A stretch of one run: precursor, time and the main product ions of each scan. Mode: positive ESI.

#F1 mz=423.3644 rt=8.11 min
95.085[195]
107.084[264]
123.118[189]
135.116[209]
161.132[206]
191.180[284]
203.179[273]
219.207[202]
231.212[202]
423.366[999]

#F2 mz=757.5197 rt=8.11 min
233.178[34]
277.214[28]
338.236[27]
371.189[24]
718.698[24]
726.683[27]
755.042[103]
755.534[95]
755.579[62]
757.517[999]

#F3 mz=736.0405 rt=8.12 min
117.089[623]
175.133[999]
176.134[301]
204.156[268]
233.178[349]
291.213[176]
465.344[237]
732.455[203]
732.525[200]
733.540[637]

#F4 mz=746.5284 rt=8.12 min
117.090[743]
175.134[999]
186.122[669]
215.145[646]
233.172[420]
244.169[797]
273.190[400]
291.218[320]
743.501[854]
744.532[387]

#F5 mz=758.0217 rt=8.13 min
184.075[91]
621.419[44]
739.498[42]
754.539[63]
755.044[116]
755.547[137]
755.996[53]
756.045[48]
756.507[273]
758.021[999]

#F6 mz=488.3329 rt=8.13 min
89.061[161]
109.066[125]
113.042[109]
125.082[103]
133.082[146]
223.043[106]
233.113[128]
468.364[106]
486.353[143]
488.330[999]

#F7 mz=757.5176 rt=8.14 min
173.140[22]
241.068[24]
363.276[21]
484.280[21]
753.508[34]
753.570[25]
754.016[24]
755.041[151]
755.515[57]
757.517[999]

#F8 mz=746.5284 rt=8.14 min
115.077[318]
117.089[999]
157.102[214]
175.135[539]
186.124[662]
215.145[507]
233.175[476]
244.160[277]
743.498[378]
743.538[479]

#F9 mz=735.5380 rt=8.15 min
108.087[275]
117.092[428]
175.133[999]
204.153[253]
233.178[441]
291.718[130]
731.500[155]
732.459[155]
733.506[265]
733.545[213]

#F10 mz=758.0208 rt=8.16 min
101.055[30]
186.123[49]
397.203[26]
503.304[26]
577.527[30]
755.023[44]
755.539[125]
756.034[38]
756.507[207]
758.019[999]

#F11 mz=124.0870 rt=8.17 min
123.070[37]
123.098[158]
123.958[35]
124.039[48]
124.087[999]

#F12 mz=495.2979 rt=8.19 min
99.989[84]
139.151[92]
178.058[73]
261.133[84]
289.179[84]
295.121[92]
356.245[76]
492.381[139]
493.529[76]
495.305[999]

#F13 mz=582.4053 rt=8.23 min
81.069[43]
129.087[37]
185.135[37]
214.156[56]
243.176[35]
344.229[49]
453.362[34]
579.455[37]
580.404[67]
582.402[999]

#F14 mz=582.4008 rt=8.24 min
81.033[39]
115.113[65]
123.041[23]
214.151[25]
273.701[23]
301.211[26]
351.232[23]
389.263[28]
579.440[28]
582.406[999]

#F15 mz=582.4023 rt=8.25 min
115.110[14]
116.111[15]
212.159[14]
214.152[24]
272.196[38]
579.391[24]
579.432[30]
579.939[18]
580.420[39]
582.402[999]

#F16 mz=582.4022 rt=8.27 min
115.114[42]
185.149[29]
243.176[21]
545.269[18]
579.415[22]
579.879[19]
579.922[17]
580.348[19]
580.408[38]
582.403[999]

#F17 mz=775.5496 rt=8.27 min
117.090[999]
175.133[371]
186.123[412]
215.147[611]
233.177[367]
244.165[433]
771.560[251]
772.548[364]
773.538[618]
775.548[467]

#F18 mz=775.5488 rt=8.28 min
101.095[252]
117.091[626]
175.133[455]
186.123[846]
215.146[613]
233.175[393]
244.163[398]
273.187[324]
773.542[999]
775.548[344]

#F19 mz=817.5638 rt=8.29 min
347.198[38]
577.416[37]
647.513[45]
715.485[34]
813.562[123]
813.607[83]
814.533[41]
815.529[86]
815.586[113]
817.566[999]

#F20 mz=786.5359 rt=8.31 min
175.134[21]
621.426[16]
775.567[24]
776.053[19]
782.574[22]
783.032[19]
783.557[52]
784.070[115]
784.559[90]
786.540[999]

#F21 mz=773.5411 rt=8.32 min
117.090[140]
175.135[107]
186.124[149]
215.149[112]
233.175[79]
244.166[79]
273.188[78]
302.201[64]
771.558[62]
773.537[999]

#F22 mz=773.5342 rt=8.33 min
81.031[59]
117.091[101]
175.133[103]
185.110[56]
186.126[128]
215.146[49]
244.161[136]
771.520[85]
771.591[55]
773.538[999]

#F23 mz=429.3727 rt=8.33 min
111.081[999]
111.112[981]
123.116[824]
145.100[631]
175.115[596]
393.351[806]
411.367[736]
412.369[771]
427.305[631]
427.336[841]

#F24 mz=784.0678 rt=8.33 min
99.080[671]
121.106[328]
175.135[350]
243.159[276]
273.183[268]
527.348[328]
781.529[798]
781.582[291]
782.532[999]
784.064[947]

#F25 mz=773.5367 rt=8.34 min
117.090[115]
175.132[164]
186.122[165]
215.144[149]
244.168[154]
273.196[87]
447.290[70]
771.513[151]
771.554[125]
773.542[999]

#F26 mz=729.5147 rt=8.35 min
101.060[63]
117.091[60]
175.131[44]
233.178[37]
457.354[39]
726.496[44]
726.544[41]
727.479[85]
727.536[76]
729.511[999]

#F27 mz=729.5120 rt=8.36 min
101.059[117]
117.088[36]
175.138[51]
217.152[42]
568.516[38]
726.490[32]
727.473[74]
727.526[99]
727.961[33]
729.511[999]

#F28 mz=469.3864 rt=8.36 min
84.080[95]
110.108[56]
127.085[185]
261.255[65]
393.379[59]
466.533[676]
467.306[59]
467.361[65]
467.537[658]
469.389[999]

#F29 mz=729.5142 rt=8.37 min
101.059[142]
117.090[59]
225.152[41]
726.528[41]
727.422[47]
727.482[104]
727.536[64]
727.570[50]
727.976[38]
729.511[999]

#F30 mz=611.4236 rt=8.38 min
173.149[36]
214.155[38]
243.179[40]
272.196[33]
307.281[36]
608.403[38]
608.448[53]
608.939[53]
609.450[94]
611.423[999]

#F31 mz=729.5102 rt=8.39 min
101.059[121]
175.129[46]
233.182[56]
725.541[39]
726.600[34]
727.496[78]
727.535[75]
727.954[35]
727.997[63]
729.510[999]

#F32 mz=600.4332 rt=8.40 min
81.029[398]
115.111[999]
173.154[713]
185.133[568]
214.157[522]
231.196[437]
243.176[460]
272.197[384]
272.697[375]
597.457[733]

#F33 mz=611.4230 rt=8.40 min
113.105[33]
115.111[50]
117.090[36]
123.040[28]
152.078[29]
249.219[28]
608.899[28]
608.946[38]
609.455[48]
611.423[999]

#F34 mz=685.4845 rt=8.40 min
249.107[66]
267.008[44]
355.068[99]
429.090[48]
430.101[73]
517.372[44]
682.428[52]
682.479[51]
683.494[163]
685.487[999]

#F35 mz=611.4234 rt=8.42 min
81.030[34]
173.153[25]
203.027[22]
214.156[22]
554.485[21]
600.430[21]
608.484[28]
608.947[29]
609.411[46]
611.423[999]

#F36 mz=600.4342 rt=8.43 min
81.029[385]
115.113[706]
173.152[724]
175.136[321]
185.135[999]
214.155[373]
243.175[287]
343.215[274]
597.450[318]
598.447[293]

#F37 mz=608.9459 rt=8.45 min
115.112[794]
173.094[500]
173.153[577]
185.133[999]
214.157[781]
224.164[538]
263.166[563]
447.261[538]
605.420[743]
607.434[909]

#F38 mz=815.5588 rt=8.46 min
109.066[19]
175.132[25]
222.139[15]
811.532[18]
811.608[34]
812.585[35]
813.080[75]
813.527[15]
813.577[83]
815.560[999]

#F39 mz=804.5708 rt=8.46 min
81.030[357]
101.094[256]
115.074[227]
117.090[799]
175.138[778]
186.125[999]
215.144[339]
233.176[374]
244.167[407]
801.565[389]

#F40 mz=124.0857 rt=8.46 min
107.060[28]
115.950[16]
124.087[999]

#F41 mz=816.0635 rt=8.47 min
117.093[40]
812.519[29]
812.581[32]
812.661[22]
813.085[97]
813.518[22]
813.580[70]
814.098[43]
814.551[205]
816.061[999]

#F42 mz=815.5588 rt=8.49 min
81.030[19]
117.093[35]
331.208[24]
728.483[22]
811.597[23]
813.085[54]
813.346[20]
813.588[101]
814.051[29]
815.559[999]

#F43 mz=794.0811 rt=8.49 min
101.097[287]
108.085[200]
115.076[203]
117.090[999]
157.125[290]
166.128[293]
175.131[743]
195.148[324]
233.178[630]
291.216[611]

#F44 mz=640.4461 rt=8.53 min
215.152[460]
259.123[631]
268.266[460]
290.230[592]
619.382[447]
637.361[486]
637.424[486]
637.518[473]
637.946[486]
638.465[999]

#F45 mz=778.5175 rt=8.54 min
101.059[103]
349.253[132]
529.319[98]
529.381[86]
567.318[91]
775.491[115]
775.566[180]
776.430[91]
776.583[202]
778.524[999]

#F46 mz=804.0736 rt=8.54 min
115.073[236]
117.090[333]
175.133[241]
186.126[288]
273.191[329]
389.252[223]
800.536[999]
801.031[380]
801.566[326]
802.039[261]

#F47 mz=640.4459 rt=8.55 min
108.083[45]
115.110[55]
231.199[62]
272.195[44]
284.266[54]
575.516[54]
624.502[46]
637.423[68]
638.438[46]
640.446[999]

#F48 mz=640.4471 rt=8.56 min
177.113[23]
185.137[40]
272.204[48]
395.365[21]
411.363[29]
637.479[36]
637.958[21]
638.417[33]
638.462[84]
640.446[999]

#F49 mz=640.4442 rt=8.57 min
115.111[25]
173.151[48]
243.176[31]
272.697[15]
359.278[15]
637.454[19]
637.962[39]
638.406[20]
638.474[48]
640.444[999]

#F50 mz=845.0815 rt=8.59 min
117.090[58]
186.128[49]
298.886[41]
531.401[61]
841.363[44]
842.093[110]
842.603[60]
843.103[71]
843.567[152]
845.084[999]

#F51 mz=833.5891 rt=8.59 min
81.030[222]
117.090[999]
159.136[128]
175.134[444]
185.117[222]
233.173[191]
244.170[202]
447.306[125]
651.537[228]
829.580[140]

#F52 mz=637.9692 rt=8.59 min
111.069[645]
227.086[630]
272.197[845]
273.190[661]
485.346[584]
544.966[584]
635.410[784]
635.465[983]
636.422[692]
637.974[999]

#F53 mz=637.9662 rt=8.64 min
115.112[438]
117.092[449]
157.085[517]
211.094[853]
243.176[999]
255.152[460]
327.762[471]
634.463[460]
635.447[943]
637.962[471]

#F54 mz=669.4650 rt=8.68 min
80.058[94]
123.103[91]
207.176[117]
264.267[135]
300.145[111]
323.076[100]
666.503[111]
666.986[97]
667.502[454]
669.468[999]

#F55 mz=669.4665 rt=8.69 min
157.085[85]
173.084[112]
264.272[96]
306.869[118]
648.645[129]
666.465[145]
666.561[85]
667.452[181]
667.524[276]
669.465[999]

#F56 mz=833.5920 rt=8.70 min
117.092[564]
215.143[278]
244.163[383]
272.188[193]
273.195[169]
795.548[196]
829.559[663]
830.065[999]
830.560[397]
831.579[240]

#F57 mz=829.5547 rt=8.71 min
99.078[151]
115.074[220]
117.086[139]
214.135[156]
233.177[188]
529.835[142]
806.559[203]
825.571[177]
827.591[263]
829.562[999]

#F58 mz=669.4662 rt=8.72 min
234.173[25]
330.238[29]
363.024[35]
662.147[26]
666.202[49]
666.492[32]
666.988[36]
667.414[37]
667.484[62]
669.465[999]

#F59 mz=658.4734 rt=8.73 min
81.030[518]
115.111[847]
173.153[999]
175.131[293]
185.135[342]
214.153[620]
243.177[476]
272.200[500]
301.218[438]
411.366[358]

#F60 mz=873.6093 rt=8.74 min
823.163[60]
844.577[74]
865.849[76]
866.816[79]
869.582[60]
870.589[147]
871.057[69]
871.108[71]
871.623[243]
873.598[999]

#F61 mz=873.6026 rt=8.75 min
186.079[32]
233.177[49]
493.336[29]
764.382[31]
862.691[30]
870.110[79]
870.630[32]
871.121[31]
871.609[109]
873.601[999]

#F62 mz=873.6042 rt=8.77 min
175.131[33]
264.056[30]
310.203[30]
389.273[30]
856.440[30]
869.583[31]
870.630[36]
871.125[48]
871.613[96]
873.602[999]

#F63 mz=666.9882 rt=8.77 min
81.031[548]
123.041[354]
173.157[433]
185.134[469]
463.402[345]
571.465[327]
663.456[760]
663.612[371]
665.455[999]
666.989[521]

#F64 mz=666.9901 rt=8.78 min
132.986[508]
173.155[663]
175.127[475]
243.173[360]
264.269[385]
496.817[369]
563.374[336]
663.453[500]
664.486[336]
666.989[999]

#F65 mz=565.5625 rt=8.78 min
117.091[205]
175.133[224]
282.279[973]
283.279[148]
299.304[241]
300.308[205]
309.326[148]
310.312[999]
311.313[186]
565.567[665]

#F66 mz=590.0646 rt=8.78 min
157.101[74]
281.297[150]
282.283[78]
309.328[90]
310.311[150]
399.305[90]
587.404[88]
587.553[613]
588.550[234]
590.064[999]

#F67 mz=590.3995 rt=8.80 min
175.133[138]
281.294[281]
286.822[105]
310.309[131]
587.053[102]
587.429[166]
587.478[150]
587.545[682]
588.556[205]
590.401[999]

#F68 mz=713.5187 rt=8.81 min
108.085[16]
133.100[16]
166.127[16]
239.208[19]
710.474[16]
710.551[23]
710.592[23]
710.786[18]
711.519[43]
713.515[999]

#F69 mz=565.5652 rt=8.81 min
175.134[106]
281.294[205]
282.280[779]
283.281[161]
299.306[178]
310.312[999]
311.317[158]
562.404[159]
563.370[123]
565.570[925]

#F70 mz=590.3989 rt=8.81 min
307.190[94]
475.295[101]
536.703[130]
587.312[103]
587.418[247]
587.547[752]
588.337[96]
588.421[174]
588.554[190]
590.402[999]

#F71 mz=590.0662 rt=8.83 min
95.086[81]
101.096[109]
267.850[83]
281.297[107]
282.283[113]
307.188[79]
587.428[79]
587.545[796]
588.559[344]
590.064[999]

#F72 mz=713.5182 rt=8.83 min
227.199[16]
397.201[15]
403.268[15]
439.313[19]
459.437[15]
669.969[15]
710.561[15]
711.428[24]
711.532[56]
713.516[999]

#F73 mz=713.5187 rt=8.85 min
233.184[15]
292.794[17]
383.322[22]
466.334[18]
470.354[16]
513.346[43]
698.598[16]
711.499[52]
711.544[41]
713.519[999]

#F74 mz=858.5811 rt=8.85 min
99.080[143]
117.090[255]
175.132[187]
244.167[214]
302.210[217]
302.715[251]
737.497[156]
835.576[160]
856.608[347]
858.576[999]

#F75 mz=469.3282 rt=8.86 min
85.099[43]
282.281[54]
466.537[999]
467.200[44]
467.437[42]
467.537[484]
469.333[494]

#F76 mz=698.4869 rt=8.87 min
115.111[151]
120.989[60]
425.225[64]
429.296[64]
469.281[62]
469.350[60]
497.373[81]
681.669[68]
696.495[89]
698.486[999]

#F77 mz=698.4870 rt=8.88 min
243.184[46]
254.116[31]
264.269[37]
415.395[34]
469.336[61]
695.443[31]
695.482[64]
696.016[114]
696.503[72]
698.487[999]

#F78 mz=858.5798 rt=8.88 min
101.064[115]
117.091[145]
175.134[115]
186.122[130]
211.125[103]
233.176[169]
244.163[115]
854.618[132]
855.613[122]
858.574[999]

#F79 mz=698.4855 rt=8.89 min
275.223[38]
282.276[42]
680.662[32]
695.427[34]
695.496[45]
695.544[41]
696.010[67]
696.507[99]
696.780[36]
698.487[999]

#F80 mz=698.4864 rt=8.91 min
173.156[20]
243.176[15]
273.203[25]
469.333[25]
681.635[16]
687.497[22]
695.469[18]
696.009[58]
696.511[97]
698.487[999]

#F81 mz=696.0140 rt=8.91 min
81.030[170]
127.075[239]
173.157[234]
204.150[218]
208.913[181]
214.158[197]
376.386[186]
692.490[207]
693.484[361]
696.011[999]

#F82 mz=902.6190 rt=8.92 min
145.054[51]
184.073[50]
202.088[51]
289.163[71]
318.163[56]
749.498[55]
845.042[55]
900.582[61]
900.639[99]
902.618[999]

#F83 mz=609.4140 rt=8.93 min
175.125[138]
305.243[92]
323.356[104]
326.228[101]
575.473[101]
586.663[113]
606.434[141]
607.485[156]
607.546[150]
609.413[999]

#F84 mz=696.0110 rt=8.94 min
173.155[820]
248.163[386]
469.334[424]
652.450[349]
687.991[500]
692.490[443]
693.262[433]
693.478[999]
694.498[914]
696.010[452]

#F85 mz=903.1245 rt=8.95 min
99.084[41]
295.153[38]
738.721[34]
900.132[40]
900.507[50]
900.599[34]
901.108[72]
901.154[44]
901.609[512]
903.124[999]

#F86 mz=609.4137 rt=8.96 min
211.091[95]
244.166[149]
247.159[105]
247.832[116]
387.280[131]
523.585[98]
588.531[172]
606.427[128]
607.485[98]
609.415[999]

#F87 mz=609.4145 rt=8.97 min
108.087[50]
253.149[59]
259.131[50]
267.057[48]
283.118[48]
589.548[50]
606.428[80]
607.404[106]
607.457[77]
609.411[999]

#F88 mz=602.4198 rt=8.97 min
81.030[180]
117.090[188]
149.135[97]
215.148[127]
273.183[109]
317.176[260]
411.362[999]
412.373[289]
496.325[139]
599.392[204]

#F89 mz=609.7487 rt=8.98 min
87.045[68]
107.094[47]
166.133[56]
267.194[62]
405.353[58]
452.423[47]
603.161[55]
606.419[79]
607.472[83]
609.747[999]

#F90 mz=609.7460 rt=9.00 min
111.038[52]
247.831[43]
250.070[48]
273.171[58]
313.199[47]
580.395[63]
606.432[67]
607.406[80]
607.485[47]
609.745[999]

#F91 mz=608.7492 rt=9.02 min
139.072[327]
302.227[298]
388.267[307]
574.845[298]
604.518[355]
605.323[355]
605.439[999]
605.508[355]
606.397[500]
606.443[595]

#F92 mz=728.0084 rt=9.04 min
175.138[155]
179.108[95]
272.186[123]
328.351[103]
685.439[103]
699.466[109]
725.384[129]
725.551[224]
726.490[164]
728.011[999]

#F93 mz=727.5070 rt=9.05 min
108.082[79]
115.109[62]
175.133[95]
214.154[77]
724.478[83]
725.020[86]
725.487[67]
725.526[102]
725.571[80]
727.508[999]

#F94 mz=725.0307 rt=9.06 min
185.129[760]
217.103[506]
224.168[520]
287.238[479]
470.314[493]
721.491[999]
722.468[788]
723.355[619]
723.463[732]
725.027[886]

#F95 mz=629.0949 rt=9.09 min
117.094[102]
150.141[111]
173.130[134]
282.196[111]
373.210[96]
460.346[96]
589.874[88]
627.318[88]
627.463[114]
629.093[999]

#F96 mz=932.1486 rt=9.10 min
273.096[72]
525.335[74]
660.316[72]
788.784[67]
880.616[69]
913.426[86]
929.618[93]
929.664[113]
930.642[299]
932.138[999]

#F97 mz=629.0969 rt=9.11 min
155.068[62]
175.135[75]
296.203[57]
325.209[90]
625.428[124]
626.444[60]
626.537[80]
627.414[94]
627.463[72]
629.094[999]

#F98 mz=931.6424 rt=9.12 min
141.091[44]
181.098[63]
211.058[49]
226.176[58]
928.645[49]
929.008[55]
929.179[59]
929.707[81]
930.097[56]
931.642[999]

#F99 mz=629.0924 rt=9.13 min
81.034[47]
141.091[57]
186.125[47]
280.173[68]
363.896[48]
389.252[61]
487.314[75]
625.483[75]
627.502[87]
629.094[999]

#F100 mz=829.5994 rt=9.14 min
194.088[42]
283.211[53]
477.398[52]
643.083[43]
668.575[45]
755.836[43]
791.764[42]
825.647[43]
827.619[101]
829.604[999]
